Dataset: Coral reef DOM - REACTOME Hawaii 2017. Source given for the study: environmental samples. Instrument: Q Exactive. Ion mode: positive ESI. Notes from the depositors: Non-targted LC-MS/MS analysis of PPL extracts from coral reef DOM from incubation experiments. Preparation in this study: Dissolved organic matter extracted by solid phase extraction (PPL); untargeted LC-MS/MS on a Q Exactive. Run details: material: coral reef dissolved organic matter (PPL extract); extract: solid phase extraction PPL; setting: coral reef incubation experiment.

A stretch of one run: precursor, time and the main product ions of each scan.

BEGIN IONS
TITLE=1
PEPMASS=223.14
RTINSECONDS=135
178.0863 100
151.0391 31
133.0285 6
196.0972 5
205.0966 3
164.1068 3
91.0542 2
150.0916 2
92.0576 2
END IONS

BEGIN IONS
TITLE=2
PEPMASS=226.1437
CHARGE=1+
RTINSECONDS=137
208.1332 100
151.0754 37
133.0647 32
163.0753 19
105.0698 11
226.1438 4
181.0858 3
91.0542 3
END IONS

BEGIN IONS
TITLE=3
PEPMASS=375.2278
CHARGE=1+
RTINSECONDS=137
312.1586 100
330.1696 38
239.1068 19
357.2176 12
251.1065 7
221.0964 5
223.1117 5
211.1119 5
329.1500 4
375.2301 3
314.1740 3
164.1064 2
193.1011 2
181.0645 2
269.1175 2
150.0915 2
END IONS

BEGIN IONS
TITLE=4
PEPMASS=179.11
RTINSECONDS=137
170.1070 100
161.1074 17
148.0795 6
157.0853 4
165.0703 3
166.0774 3
135.0912 3
177.1150 2
END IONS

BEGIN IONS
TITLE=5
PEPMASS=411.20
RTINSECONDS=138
312.1588 100
330.1699 60
375.2282 39
357.2179 23
239.1066 15
251.1075 6
314.1740 4
393.1288 3
223.1117 3
211.1120 3
221.0970 2
193.1017 2
END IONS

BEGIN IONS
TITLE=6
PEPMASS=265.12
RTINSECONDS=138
208.0968 100
265.1187 60
181.0497 11
247.1069 11
163.0389 8
247.1444 7
END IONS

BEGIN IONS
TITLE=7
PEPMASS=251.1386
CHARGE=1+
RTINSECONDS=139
192.1019 100
206.0812 61
251.1395 46
178.0862 46
165.0546 13
179.0341 10
117.0910 9
233.1285 7
147.0440 7
119.0490 6
149.0600 3
190.0862 3
163.0393 3
224.0915 2
END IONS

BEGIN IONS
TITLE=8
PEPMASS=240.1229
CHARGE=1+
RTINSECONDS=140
222.1126 100
177.0546 24
208.0969 18
195.0652 15
121.0648 14
195.1216 6
240.1205 6
194.1178 3
181.0499 3
163.0392 3
149.0602 3
105.0699 2
END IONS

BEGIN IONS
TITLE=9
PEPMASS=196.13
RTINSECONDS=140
151.0754 100
121.0648 41
196.1331 21
135.0440 5
165.0546 5
151.0397 4
178.0863 3
END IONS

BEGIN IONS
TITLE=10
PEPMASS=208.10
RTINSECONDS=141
163.0390 100
151.0754 38
208.0969 38
105.0699 12
133.0648 11
163.0751 5
91.0542 4
165.0910 3
181.0494 3
79.0543 3
END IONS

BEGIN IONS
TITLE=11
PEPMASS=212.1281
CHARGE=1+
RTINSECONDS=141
194.1176 100
149.0598 52
121.0648 16
167.0711 12
212.1283 5
151.0754 4
END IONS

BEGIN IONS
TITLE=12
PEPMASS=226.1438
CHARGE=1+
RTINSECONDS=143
208.1331 100
151.0753 48
133.0647 19
163.0753 17
105.0698 10
194.1175 9
181.0857 5
226.1432 5
149.0597 3
91.0541 3
END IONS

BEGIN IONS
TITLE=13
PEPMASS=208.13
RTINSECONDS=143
163.0390 100
208.1328 21
151.0754 21
105.0699 7
133.0647 6
165.0910 4
181.0496 3
163.0751 3
91.0541 2
END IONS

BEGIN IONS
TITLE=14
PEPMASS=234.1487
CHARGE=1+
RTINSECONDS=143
234.1485 100
91.0542 30
142.0862 13
102.0550 3
174.0581 3
129.0700 1
216.1387 1
112.0758 1
206.0920 1
106.0858 1
160.1121 1
188.0809 1
162.0750 1
END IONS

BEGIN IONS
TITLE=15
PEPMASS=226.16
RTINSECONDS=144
208.1332 100
151.0754 49
133.0647 19
163.0753 17
105.0699 10
194.1175 10
181.0859 5
149.0597 4
91.0542 3
END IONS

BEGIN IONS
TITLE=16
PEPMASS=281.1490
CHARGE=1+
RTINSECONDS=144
281.1503 100
263.1391 14
249.1232 13
221.1294 9
263.1031 5
193.1335 5
192.1023 3
245.1289 3
219.1498 3
157.0499 2
177.1027 2
235.1089 1
127.0750 1
237.1239 1
245.0920 1
163.0869 1
235.1438 1
236.0921 1
165.0540 1
143.0704 1
264.0857 1
217.1018 1
220.0963 1
189.1021 1
123.0800 1
137.0450 1
264.1243 1
194.0806 1
END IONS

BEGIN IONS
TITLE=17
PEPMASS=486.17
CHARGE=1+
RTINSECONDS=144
139.0060 100
197.0478 41
120.9953 19
255.0893 10
157.0173 9
447.3448 6
179.0368 3
433.1115 3
387.1075 2
117.0910 2
END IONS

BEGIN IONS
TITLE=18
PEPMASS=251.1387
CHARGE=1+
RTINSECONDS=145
192.1019 100
178.0863 43
206.0812 42
251.1389 30
165.0546 13
147.0440 7
119.0491 6
179.0340 5
233.1290 4
117.0909 4
149.0598 2
163.0389 2
END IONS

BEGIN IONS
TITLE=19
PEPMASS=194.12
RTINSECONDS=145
194.1179 100
149.0598 82
135.0440 32
121.0648 16
163.0390 14
176.1069 6
107.0492 3
151.0752 3
167.0703 3
148.1120 2
133.0646 2
91.0542 2
176.1422 2
176.0706 2
END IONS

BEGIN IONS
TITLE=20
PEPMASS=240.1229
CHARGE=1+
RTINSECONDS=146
222.1126 100
195.0652 53
208.0968 27
177.0547 15
240.1230 15
165.0547 14
89.0597 7
121.0648 7
90.0630 5
181.0494 5
163.0390 4
195.1214 4
134.0891 4
133.0858 3
194.1167 2
204.1016 2
209.1388 2
END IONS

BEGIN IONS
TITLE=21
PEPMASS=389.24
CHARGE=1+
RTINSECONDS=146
208.1332 100
164.1070 59
344.1481 21
312.1584 20
344.1860 20
151.0755 18
119.0490 9
326.1737 9
281.1157 8
133.0647 7
163.0755 6
194.1179 6
281.0799 6
105.0696 5
326.1409 3
300.1598 2
344.1112 2
226.1441 2
END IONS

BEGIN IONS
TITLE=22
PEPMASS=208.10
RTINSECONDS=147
163.0390 100
208.0969 37
151.0754 17
165.0910 8
105.0699 6
133.0647 5
179.1068 3
181.0495 3
163.0748 2
END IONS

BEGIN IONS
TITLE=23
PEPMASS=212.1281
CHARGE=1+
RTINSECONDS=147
194.1176 100
149.0598 50
121.0648 14
167.0712 11
151.0756 3
167.0594 2
END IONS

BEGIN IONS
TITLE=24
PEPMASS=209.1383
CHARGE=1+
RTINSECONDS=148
117.0910 100
75.0443 70
133.0859 26
115.0753 15
93.0546 12
209.1390 12
97.0648 10
99.0804 8
113.0597 6
164.0423 4
91.0390 4
173.1171 3
191.1284 2
END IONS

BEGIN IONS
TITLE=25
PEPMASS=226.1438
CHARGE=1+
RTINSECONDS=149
208.1333 100
151.0754 50
117.0910 27
209.1384 21
133.0648 18
163.0754 16
194.1176 11
105.0699 10
75.0442 9
133.0859 8
181.0860 6
149.0598 5
226.1425 5
115.0754 3
91.0542 2
191.1275 2
END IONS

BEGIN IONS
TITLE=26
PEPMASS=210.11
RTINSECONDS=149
165.0547 100
210.1126 22
179.0703 17
118.0943 8
75.0443 7
192.1018 5
117.0910 5
178.0862 3
76.0476 3
164.1070 3
134.0893 2
147.0440 2
179.0347 2
END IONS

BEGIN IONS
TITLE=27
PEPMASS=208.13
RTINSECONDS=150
163.0390 100
151.0754 15
208.1323 14
105.0699 5
133.0648 4
181.0493 3
163.0746 2
END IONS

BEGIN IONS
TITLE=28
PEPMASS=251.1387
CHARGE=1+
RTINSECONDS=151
192.1019 100
178.0863 44
206.0812 44
251.1390 35
165.0547 13
147.0441 7
119.0491 6
233.1285 5
179.0337 5
146.0602 4
117.0911 4
149.0596 2
END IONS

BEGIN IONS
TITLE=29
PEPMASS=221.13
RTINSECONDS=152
221.1284 100
203.1179 35
175.1230 11
178.1227 8
193.1334 6
177.1018 4
146.0837 3
151.0748 2
203.0809 2
87.0441 1
164.0940 1
160.0997 1
133.0644 1
132.0208 1
105.0700 1
89.0596 1
204.1013 1
101.0598 1
177.1386 1
176.1068 1
99.0434 1
END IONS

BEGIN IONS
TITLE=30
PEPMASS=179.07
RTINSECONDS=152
179.0700 100
91.0542 30
165.0547 30
119.0491 23
105.0699 14
147.0442 13
149.0599 13
134.0680 12
95.0492 11
103.0540 11
133.0649 11
133.1012 10
121.0648 9
79.0544 8
137.0597 8
93.0699 7
83.0494 7
136.0521 7
135.0442 6
161.0714 6
170.1072 5
119.0857 4
107.0492 4
109.0648 4
108.0569 4
161.0597 3
151.0762 3
164.0467 2
END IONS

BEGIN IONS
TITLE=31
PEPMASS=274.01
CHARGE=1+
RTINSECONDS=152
228.9495 100
274.0071 57
115.0866 6
86.0965 4
143.0815 3
132.1020 2
214.9704 2
END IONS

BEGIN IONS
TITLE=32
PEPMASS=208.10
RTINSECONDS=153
163.0390 100
208.0967 37
151.0753 12
105.0698 4
133.0646 3
190.0858 2
END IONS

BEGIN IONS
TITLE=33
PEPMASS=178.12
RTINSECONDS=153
133.0647 100
178.1225 70
105.0698 20
119.0491 20
151.0754 13
91.0542 5
165.0548 4
135.0803 3
150.0912 2
79.0543 2
160.1119 2
END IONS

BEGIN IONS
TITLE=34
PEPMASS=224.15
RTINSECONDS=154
179.0701 100
192.1017 34
179.0347 16
149.0597 6
224.1469 6
165.0546 4
119.0490 3
84.0808 2
137.0596 2
147.0439 2
102.0913 2
END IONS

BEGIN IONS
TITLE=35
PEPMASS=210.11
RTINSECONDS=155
165.0546 100
179.0702 23
210.1124 21
164.1070 7
178.0862 3
192.1017 3
149.0597 3
119.0491 2
END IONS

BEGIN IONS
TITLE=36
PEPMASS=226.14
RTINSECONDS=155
208.1332 100
151.0753 52
133.0647 20
163.0753 18
105.0699 11
181.0755 8
194.1189 7
226.1433 5
181.0872 4
149.0597 3
91.0542 3
180.0738 3
177.0909 2
END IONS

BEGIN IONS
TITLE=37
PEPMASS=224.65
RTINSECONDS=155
179.0702 100
180.0735 15
192.1018 14
179.0362 5
149.0597 4
137.0596 2
193.1050 2
END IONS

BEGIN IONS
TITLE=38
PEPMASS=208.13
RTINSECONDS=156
163.0389 100
208.1323 15
151.0753 15
105.0698 5
133.0647 4
163.0749 2
END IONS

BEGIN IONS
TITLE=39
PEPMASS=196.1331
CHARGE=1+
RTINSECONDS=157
178.1226 100
133.0647 82
151.0753 17
105.0698 7
196.1331 6
119.0491 4
END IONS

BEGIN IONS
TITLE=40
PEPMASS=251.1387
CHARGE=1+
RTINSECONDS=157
192.1019 100
178.0863 47
206.0812 44
251.1392 32
165.0547 14
147.0440 7
233.1289 7
119.0492 7
179.0338 4
117.0911 4
149.0595 3
190.0860 2
END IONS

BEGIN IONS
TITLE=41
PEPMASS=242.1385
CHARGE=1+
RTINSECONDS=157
151.0753 100
163.0753 61
224.1281 54
133.0647 45
181.0858 35
105.0698 20
242.1383 6
91.0541 5
79.0544 3
179.0698 3
149.0600 2
200.1278 2
END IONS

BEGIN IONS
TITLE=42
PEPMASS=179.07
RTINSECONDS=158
179.0702 100
103.0541 27
137.0597 26
91.0542 26
149.0598 14
121.0647 13
83.0492 13
95.0491 10
119.0491 9
136.0518 9
93.0699 8
151.0754 7
105.0698 6
134.0682 5
79.0544 5
108.0569 5
123.0441 4
133.0648 4
123.0806 3
120.0520 3
109.0647 3
94.0413 3
107.0489 3
164.0465 3
95.0855 2
161.0592 2
81.0699 2
80.0622 2
END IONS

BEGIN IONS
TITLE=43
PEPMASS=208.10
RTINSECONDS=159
163.0390 100
208.0968 37
151.0754 8
105.0699 3
133.0647 2
END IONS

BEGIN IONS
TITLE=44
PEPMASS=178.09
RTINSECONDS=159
178.0863 100
119.0492 37
137.0598 9
133.0647 7
91.0542 5
160.0753 3
165.0548 2
105.0699 2
88.0216 1
160.1122 1
151.0753 1
END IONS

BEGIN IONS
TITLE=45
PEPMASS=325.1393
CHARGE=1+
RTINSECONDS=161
325.1398 100
307.1280 52
140.0708 34
308.1116 18
289.1194 15
224.0925 13
205.0864 12
307.0904 9
261.1185 9
166.0500 9
218.1183 9
124.0762 8
262.1076 8
265.1142 8
293.1113 7
280.1178 7
220.0964 7
307.1655 5
279.1306 5
83.0493 4
219.1003 4
290.1029 4
162.0916 4
279.0933 4
243.1012 4
215.1066 4
175.0759 4
189.0899 3
END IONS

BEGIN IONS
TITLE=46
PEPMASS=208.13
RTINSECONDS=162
163.0390 100
208.1326 13
151.0754 7
105.0700 3
133.0647 2
181.0497 2
END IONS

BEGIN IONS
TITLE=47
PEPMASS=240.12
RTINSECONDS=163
222.1488 100
151.0754 45
222.1137 37
133.0648 17
163.0754 15
105.0699 9
240.1230 8
177.0546 7
195.0652 7
149.0599 6
195.1213 5
121.0648 5
181.0855 4
222.0800 4
195.0289 4
91.0541 3
167.0703 2
END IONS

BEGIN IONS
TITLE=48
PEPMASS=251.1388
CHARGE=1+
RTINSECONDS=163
192.1019 100
178.0863 47
206.0812 47
251.1390 34
165.0546 13
233.1285 8
119.0491 7
147.0441 7
179.0338 5
117.0910 4
149.0600 3
END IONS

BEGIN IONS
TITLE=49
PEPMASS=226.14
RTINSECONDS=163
208.1333 100
151.0754 49
133.0648 18
163.0753 16
105.0699 11
194.1185 9
149.0598 7
181.0859 5
226.1434 3
91.0542 3
181.0497 2
181.0741 2
END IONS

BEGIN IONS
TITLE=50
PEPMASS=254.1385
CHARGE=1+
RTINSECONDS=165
191.0703 100
209.0808 53
254.1392 49
151.0755 33
133.0648 19
163.0751 18
164.1070 16
236.1273 9
222.1096 8
177.0546 8
87.0442 7
99.0443 7
209.1372 6
100.0473 5
105.0697 5
236.0916 5
222.0764 4
210.1025 4
84.0808 4
208.1335 4
195.0648 4
83.0493 3
88.0476 3
181.0854 2
84.0525 2
END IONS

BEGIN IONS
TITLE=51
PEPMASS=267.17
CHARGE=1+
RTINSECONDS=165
222.1126 100
195.0652 49
267.1726 19
165.0547 16
194.1176 10
235.1443 7
151.0753 6
249.1238 6
173.0813 4
208.1334 4
240.1228 3
190.0871 3
235.1080 3
133.0648 3
221.9218 3
177.0544 2
191.0913 2
250.1070 2
END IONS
